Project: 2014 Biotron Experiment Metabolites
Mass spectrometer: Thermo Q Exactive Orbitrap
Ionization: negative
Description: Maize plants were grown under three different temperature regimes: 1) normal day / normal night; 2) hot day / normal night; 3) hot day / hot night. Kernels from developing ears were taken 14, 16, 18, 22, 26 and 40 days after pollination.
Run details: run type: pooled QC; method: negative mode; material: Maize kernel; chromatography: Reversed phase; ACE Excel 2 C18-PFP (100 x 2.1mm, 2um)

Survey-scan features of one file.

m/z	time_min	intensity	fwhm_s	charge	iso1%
100.9607	15.36	9.0e4	2	-	-
872.5592	15.37	1.6e4	11	-	-
857.6751	15.38	6.4e4	93	-	-
118.9926	15.38	4.8e4	271	-	-
539.1287	15.39	1.8e4	17	-	-
112.9543	15.39	3.9e4	11	-	-
113.0105	15.39	1.8e4	10	-	-
772.4661	15.40	2.8e4	40	-	-
100.9607	15.42	9.3e4	5	-	-
297.2435	15.42	1.2e5	7	1	23
218.9634	15.42	2.3e4	53	-	-
115.0034	15.42	1.7e4	31	-	-
742.5313	15.43	2.5e4	30	-	-
365.2299	15.43	2.2e4	4	-	-
509.0104	15.45	3.7e4	5	-	-
511.0077	15.45	3.3e4	5	-	-
144.9771	15.49	8.3e4	17	-	-
675.0748	15.49	2.4e4	4	1	40
788.5817	15.51	2.7e4	53	-	-
835.5342	15.51	1.9e4	12	-	-
898.5775	15.52	1.7e5	181	1	53
833.6083	15.52	1.2e5	165	-	-
431.2020	15.52	1.7e4	6	-	-
142.9817	15.52	1.7e5	3	-	-
363.2148	15.53	6.6e4	6	1	24
112.9986	15.54	1.8e5	3	-	-
100.9607	15.54	1.1e5	5	-	-
264.9343	15.54	1.6e4	8	-	-
323.2586	15.54	1.7e4	6	-	-
821.5660	15.54	1.6e4	1	-	-
112.0233	15.55	1.5e4	7	-	-
174.0017	15.55	2.2e4	71	-	-
357.1897	15.56	3.5e4	5	-	-
738.5071	15.56	1.7e4	10	1	61
113.0168	15.57	4.2e4	4	-	-
857.6110	15.57	2.4e4	81	-	-
356.1864	15.58	1.3e5	5	-	-
93.0075	15.58	7.2e4	30	-	-
112.9543	15.58	4.0e4	5	-	-
834.6132	15.58	3.7e4	85	-	-
778.5597	15.58	1.7e4	12	-	-
142.9817	15.60	1.6e5	5	-	-
856.6075	15.60	4.7e4	90	-	-
858.6752	15.60	3.5e4	67	-	-
220.1468	15.60	2.6e4	5	-	-
867.4054	15.60	1.5e4	24	-	-
870.5467	15.60	6.6e4	119	-	-
900.5922	15.60	5.1e4	102	-	-
938.5365	15.60	2.3e4	57	-	-
200.9863	15.60	1.8e4	2	-	-
98.9554	15.61	9.7e4	55	-	-
751.0751	15.61	8.9e4	9	1	47
100.9607	15.62	1.1e5	12	-	-
859.6859	15.62	2.0e4	54	-	-
694.9561	15.63	5.6e4	27	-	-
309.1453	15.63	2.6e4	18	-	-
330.9794	15.63	1.5e4	8	-	-
846.6155	15.64	1.8e4	15	-	-
142.9817	15.65	1.8e5	2	-	-
92.0065	15.65	1.6e5	32	-	-
387.1555	15.65	4.6e4	5	1	25
893.4039	15.65	1.7e4	8	-	-
112.9725	15.66	5.4e4	3	-	-
487.4010	15.66	3.0e4	108	-	-
98.9554	15.68	9.2e4	6	-	-
142.9817	15.69	1.7e5	2	-	-
673.0959	15.69	2.9e4	7	-	-
142.9817	15.72	1.7e5	2	-	-
91.0275	15.72	1.7e4	4	-	-
475.2085	15.73	1.8e4	2	-	-
500.2149	15.73	1.8e4	4	-	-
98.9554	15.74	9.5e4	3	-	-
139.0148	15.74	1.7e4	12	-	-
498.2153	15.74	1.6e4	11	-	-
113.0038	15.74	1.5e4	4	-	-
112.8600	15.74	1.6e4	16	-	-
113.0176	15.75	4.2e4	3	-	-
139.0036	15.75	1.5e4	16	-	-
590.9959	15.75	2.3e4	5	-	-
100.9606	15.76	1.0e5	2	-	-
92.0249	15.77	1.7e4	4	-	-
588.9978	15.77	2.3e4	7	-	-
112.9543	15.78	4.0e4	7	-	-
113.0119	15.78	2.0e4	12	-	-
174.9559	15.78	5.7e4	76	-	-
100.9607	15.79	1.1e5	3	-	-
469.1841	15.79	1.5e4	9	-	-
326.2335	15.79	4.2e4	6	1	23
98.9553	15.81	1.0e5	9	-	-
90.9808	15.81	1.6e4	1	-	-
94.9945	15.81	1.5e4	15	-	-
113.0175	15.83	4.3e4	5	-	-
603.1660	15.83	1.5e4	5	-	-
239.0597	15.84	6.9e4	6	-	-
113.0107	15.84	2.6e4	5	-	-
144.9771	15.84	8.5e4	17	-	-
283.2276	15.85	1.9e4	4	-	-
142.9817	15.86	1.7e5	9	-	-
313.0783	15.86	4.8e4	5	-	-
91.0261	15.86	2.3e4	17	-	-
